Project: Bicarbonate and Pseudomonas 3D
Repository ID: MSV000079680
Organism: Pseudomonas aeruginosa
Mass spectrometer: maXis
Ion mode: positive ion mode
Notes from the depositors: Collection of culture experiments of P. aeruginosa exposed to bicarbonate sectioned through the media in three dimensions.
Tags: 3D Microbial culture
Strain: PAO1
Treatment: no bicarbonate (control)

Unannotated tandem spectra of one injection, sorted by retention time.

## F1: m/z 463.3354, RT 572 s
461.361,100%
98.072,63%
317.177,63%
248.161,62%
90.977,57%
359.221,57%
167.994,55%
293.255,55%
377.131,51%
117.075,50%
190.138,50%
417.260,50%
202.050,49%
293.204,49%

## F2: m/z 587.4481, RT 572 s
587.448,100%
224.020,15%
305.241,15%
121.100,14%
225.119,14%
277.216,14%
267.191,13%
193.142,13%
308.242,13%
345.191,13%
454.231,13%
362.309,13%
395.180,13%
187.151,13%

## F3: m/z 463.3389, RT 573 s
461.361,100%
125.072,81%
214.251,80%
415.337,80%
85.062,76%
429.242,76%
99.116,68%
238.193,68%
424.233,68%
111.121,67%
153.090,66%
189.059,65%
136.121,64%
347.259,64%

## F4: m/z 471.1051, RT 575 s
172.116,100%
471.104,33%
116.053,31%
117.055,15%
137.137,14%
173.119,13%
468.540,12%
150.138,10%
139.085,10%
469.546,10%
109.100,10%
229.064,10%
215.256,9%
129.995,9%

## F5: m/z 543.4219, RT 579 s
543.420,100%
81.960,14%
266.078,12%
499.411,11%
225.104,11%
394.347,11%
174.098,11%
263.207,11%
501.397,11%
225.074,11%
326.269,11%
170.964,10%
377.263,10%
541.384,10%

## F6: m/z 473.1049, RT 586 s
172.116,100%
471.103,62%
473.100,59%
173.120,40%
286.038,35%
116.055,31%
471.160,22%
178.174,20%
200.176,20%
195.140,19%
458.798,18%
186.073,18%
149.088,18%
305.211,18%

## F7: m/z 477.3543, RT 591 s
256.261,100%
475.330,52%
365.199,51%
101.067,49%
111.080,43%
190.994,43%
475.371,43%
270.312,43%
136.024,41%
252.161,41%
225.107,40%
279.243,40%
124.085,39%
161.130,39%

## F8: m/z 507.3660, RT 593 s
507.373,100%
101.072,90%
505.359,83%
254.286,66%
381.337,60%
107.059,57%
195.123,54%
492.546,53%
505.457,50%
477.822,48%
299.164,47%
313.267,46%
212.115,46%
137.132,45%

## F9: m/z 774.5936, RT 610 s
184.074,100%
195.003,19%
185.075,12%
599.487,12%
592.560,10%
434.700,10%
633.528,10%
467.129,9%
654.465,9%
405.297,8%
250.173,8%
756.326,8%
388.327,8%
433.375,8%

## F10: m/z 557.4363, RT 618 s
557.439,100%
260.165,15%
166.996,14%
84.093,14%
413.219,14%
525.281,14%
555.206,14%
277.177,13%
486.385,13%
337.283,13%
392.352,13%
219.061,13%
221.075,13%
279.273,13%

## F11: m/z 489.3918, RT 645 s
489.391,100%
124.089,80%
487.359,65%
143.087,50%
95.084,40%
487.409,40%
443.386,35%
136.121,33%
163.119,30%
144.080,28%
455.350,27%
165.087,26%
197.020,26%
145.100,26%

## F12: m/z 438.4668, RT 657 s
438.469,100%
125.094,27%
187.072,19%
101.069,18%
97.101,18%
135.008,17%
401.292,17%
102.093,16%
151.151,16%
209.978,16%
226.247,16%
149.027,15%
107.083,15%
111.113,15%

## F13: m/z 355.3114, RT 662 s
355.310,100%
171.097,27%
165.125,18%
102.099,17%
135.079,17%
148.089,17%
253.134,17%
202.106,16%
284.287,15%
227.073,15%
249.189,15%
353.368,15%
93.076,14%
84.081,14%

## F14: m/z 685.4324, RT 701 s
685.433,100%
315.194,13%
281.038,12%
333.242,12%
386.230,11%
187.031,11%
367.240,11%
683.376,11%
570.492,11%
431.094,11%
227.196,11%
260.167,11%
349.206,11%
165.120,10%

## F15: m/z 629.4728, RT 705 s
629.471,100%
433.333,17%
101.069,16%
247.067,14%
273.052,14%
376.297,14%
124.086,13%
153.107,13%
177.005,13%
335.240,13%
580.409,13%
137.132,12%
337.169,12%
415.247,12%

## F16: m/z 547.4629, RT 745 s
101.070,100%
270.246,97%
545.458,78%
547.455,72%
545.419,64%
345.162,62%
128.100,58%
299.284,56%
243.099,55%
293.136,54%
147.059,53%
92.061,52%
192.141,51%
310.971,51%

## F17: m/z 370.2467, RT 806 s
124.087,100%
268.261,15%
125.092,15%
273.020,9%
311.297,9%
232.933,8%
256.902,7%
201.886,7%
124.116,7%
225.898,7%
221.016,7%
201.068,6%
233.973,6%
243.084,6%
